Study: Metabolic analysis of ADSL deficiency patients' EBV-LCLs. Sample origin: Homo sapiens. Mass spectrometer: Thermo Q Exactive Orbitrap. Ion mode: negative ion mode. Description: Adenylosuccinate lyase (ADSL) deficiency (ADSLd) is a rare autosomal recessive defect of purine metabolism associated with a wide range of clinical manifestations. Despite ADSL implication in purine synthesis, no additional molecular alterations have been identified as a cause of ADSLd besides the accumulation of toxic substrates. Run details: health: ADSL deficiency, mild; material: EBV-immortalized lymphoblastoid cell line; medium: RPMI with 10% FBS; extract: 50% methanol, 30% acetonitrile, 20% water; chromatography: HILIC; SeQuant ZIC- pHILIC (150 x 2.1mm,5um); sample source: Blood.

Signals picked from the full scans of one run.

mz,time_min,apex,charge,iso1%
123.946,15.80,9.5e4,-,-
227.093,15.80,5.6e4,-,-
301.051,15.82,7.5e4,-,-
174.102,15.82,5.7e4,-,-
105.936,15.84,4.8e5,-,-
118.051,15.84,6.7e4,-,-
239.140,15.86,4.0e5,-,-
193.072,15.86,9.3e4,-,-
238.892,15.88,1.3e5,-,-
105.936,15.90,5.3e5,-,-
125.900,15.92,1.1e5,-,-
170.082,15.92,7.3e4,-,-
78.959,15.94,2.0e5,-,-
91.040,15.99,3.1e5,-,-
80.917,16.03,3.2e5,-,-
183.103,16.03,4.9e4,-,-
78.959,16.05,1.8e5,-,-
105.936,16.14,4.8e5,-,-
101.024,16.14,3.4e5,-,-
128.035,16.14,2.6e5,-,-
125.900,16.14,1.2e5,-,-
73.030,16.16,3.7e5,-,-
123.946,16.16,1.7e5,-,-
219.167,16.26,7.5e4,-,-
118.927,16.31,8.8e4,-,-
158.925,16.31,6.7e4,-,-
122.994,16.31,6.4e4,-,-
196.910,16.31,5.6e4,-,-
123.946,16.33,4.5e5,-,-
318.858,16.33,2.5e5,-,-
114.934,16.33,1.8e5,-,-
134.895,16.33,1.1e5,-,-
94.993,16.35,5.1e5,-,-
101.024,16.39,3.8e5,-,-
114.056,16.39,3.4e5,-,-
107.934,16.39,2.7e5,-,-
128.035,16.39,2.5e5,-,-
105.936,16.41,5.8e5,-,-
98.967,16.41,1.9e5,-,-
94.993,16.43,4.9e5,-,-
94.964,16.45,6.9e4,-,-
78.959,16.47,1.8e5,-,-
73.030,16.52,3.6e5,-,-
219.185,16.52,8.4e4,-,-
172.970,16.52,7.2e4,-,-
94.993,16.54,5.2e5,-,-
101.024,16.56,4.2e5,-,-
142.051,16.56,1.9e5,-,-
76.970,16.58,1.9e5,-,-
80.917,16.60,3.3e5,-,-
125.900,16.69,1.2e5,-,-
219.186,16.73,8.4e4,-,-
101.024,16.75,3.4e5,-,-
125.900,16.79,1.1e5,-,-
94.993,16.83,5.8e5,-,-
114.938,16.83,6.7e4,-,-
146.966,16.88,3.8e5,-,-
114.056,16.88,3.1e5,-,-
134.047,16.88,2.9e5,-,-
125.900,16.88,1.1e5,-,-
91.040,16.90,2.7e5,-,-
320.875,16.90,5.3e4,-,-
159.103,16.90,4.8e4,-,-
129.056,16.92,3.3e5,-,-
115.004,16.92,6.4e4,-,-
73.030,16.94,3.8e5,-,-
76.970,16.96,1.9e5,-,-
160.849,16.98,5.3e4,-,-
196.867,17.00,6.4e4,-,-
125.900,17.03,1.3e5,-,-
105.936,17.05,5.4e5,-,-
94.993,17.07,6.0e5,-,-
74.994,17.13,1.7e5,-,-
123.946,17.13,8.6e4,-,-
134.895,17.13,6.5e4,-,-
125.900,17.20,1.1e5,-,-
452.810,17.24,4.9e4,-,-
105.936,17.28,5.0e5,-,-
91.040,17.30,2.7e5,-,-
128.035,17.30,2.3e5,-,-
194.869,17.30,8.2e4,-,-
94.993,17.32,6.4e5,-,-
125.900,17.36,1.3e5,-,-
114.056,17.43,2.9e5,1,7
288.887,17.43,8.8e4,-,-
105.936,17.45,5.0e5,-,-
187.098,17.47,7.5e4,-,-
123.946,17.49,1.3e5,-,-
156.943,17.51,6.0e5,-,-
134.961,17.51,2.1e5,-,-
122.968,17.53,2.5e5,-,-
138.020,17.58,6.1e5,-,-
78.919,17.64,2.5e5,-,-
125.900,17.66,1.2e5,-,-
118.009,17.66,5.4e4,-,-
107.934,17.70,2.5e5,-,-
105.936,17.73,4.9e5,-,-
447.833,17.75,4.9e4,-,-
303.903,17.75,4.9e4,-,-
120.972,17.77,1.6e5,-,-
76.970,17.77,1.6e5,-,-
219.167,17.77,7.7e4,-,-
80.965,17.79,2.5e5,-,-
96.988,17.83,3.6e5,-,-
101.981,17.83,9.0e4,-,-
450.842,17.83,8.8e4,-,-
219.187,17.83,8.5e4,-,-
503.824,17.83,7.4e4,-,-
376.865,17.83,6.1e4,-,-
130.964,17.85,7.8e4,-,-
125.900,17.87,1.5e5,-,-
523.820,17.87,5.0e4,-,-
145.979,17.89,1.4e5,-,-
239.129,17.89,6.9e4,-,-
117.929,17.91,3.5e5,-,-
100.974,17.94,7.7e4,-,-
200.957,17.96,1.9e5,-,-
685.775,17.96,1.8e5,-,-
134.986,17.96,1.1e5,-,-
206.047,17.96,1.1e5,-,-
200.933,17.96,7.2e4,-,-
495.840,17.96,7.1e4,-,-
158.944,17.98,3.5e5,-,-
140.966,17.98,2.0e5,-,-
125.900,17.98,1.1e5,-,-
180.952,17.98,8.8e4,-,-
601.805,17.98,8.2e4,-,-
105.936,18.00,5.3e5,-,-
224.916,18.00,3.5e5,-,-
180.971,18.00,9.2e4,-,-
394.851,18.02,3.6e5,-,-
162.981,18.02,3.1e5,-,-
291.896,18.02,2.8e5,-,-
228.968,18.02,2.0e5,-,-
264.908,18.02,1.9e5,-,-
802.743,18.02,1.7e5,-,-
334.923,18.02,7.0e4,-,-
328.880,18.04,4.7e5,-,-
162.953,18.04,4.0e5,-,-
162.966,18.04,3.2e5,-,-
91.040,18.04,3.2e5,-,-
107.934,18.04,2.6e5,-,-
228.941,18.04,2.3e5,-,-
844.726,18.04,2.1e5,-,-
295.405,18.04,2.0e5,-,-
124.983,18.04,2.0e5,-,-
141.981,18.04,1.4e5,-,-
621.815,18.04,1.3e5,-,-
134.973,18.04,1.3e5,-,-
290.933,18.04,1.3e5,-,-
500.818,18.04,1.2e5,-,-
184.993,18.04,1.1e5,-,-
306.922,18.04,1.1e5,-,-
162.943,18.04,8.0e4,-,-
176.976,18.04,6.1e4,-,-
166.979,18.04,6.0e4,-,-
188.966,18.04,5.9e4,-,-
348.388,18.06,6.4e5,-,-
262.907,18.06,4.9e5,-,-
364.874,18.06,2.6e5,-,-
738.757,18.06,2.5e5,-,-
162.940,18.06,2.3e5,-,-
196.935,18.06,2.3e5,-,-
162.982,18.06,2.2e5,-,-
330.880,18.06,1.8e5,-,-
228.899,18.06,1.8e5,-,-
416.900,18.06,1.6e5,-,-
436.845,18.06,1.5e5,-,-
370.873,18.06,1.5e5,-,-
237.932,18.06,1.1e5,-,-
791.742,18.06,1.1e5,-,-
306.898,18.06,7.6e4,-,-
325.904,18.06,6.5e4,-,-
144.978,18.06,6.3e4,-,-
184.943,18.06,6.2e4,-,-
162.903,18.06,5.5e4,-,-
91.988,18.06,5.3e4,-,-
368.384,18.08,5.0e5,2,51
145.983,18.08,4.9e5,-,-
270.943,18.08,4.2e5,-,-
462.869,18.08,4.1e5,-,-
343.897,18.08,3.8e5,-,-
665.779,18.08,3.4e5,-,-
453.851,18.08,2.9e5,-,-
162.969,18.08,2.5e5,-,-
632.793,18.08,2.3e5,-,-
537.833,18.08,2.0e5,-,-
162.938,18.08,1.9e5,-,-
515.851,18.08,1.6e5,-,-
376.867,18.08,1.6e5,-,-
180.926,18.08,1.5e5,-,-
526.842,18.08,1.4e5,-,-
417.856,18.08,1.2e5,-,-
643.797,18.08,1.1e5,-,-
169.968,18.08,7.2e4,-,-
652.816,18.08,6.4e4,-,-
560.317,18.08,6.0e4,-,-
198.937,18.08,6.0e4,-,-
362.891,18.10,6.5e5,-,-
559.814,18.10,5.9e5,-,-
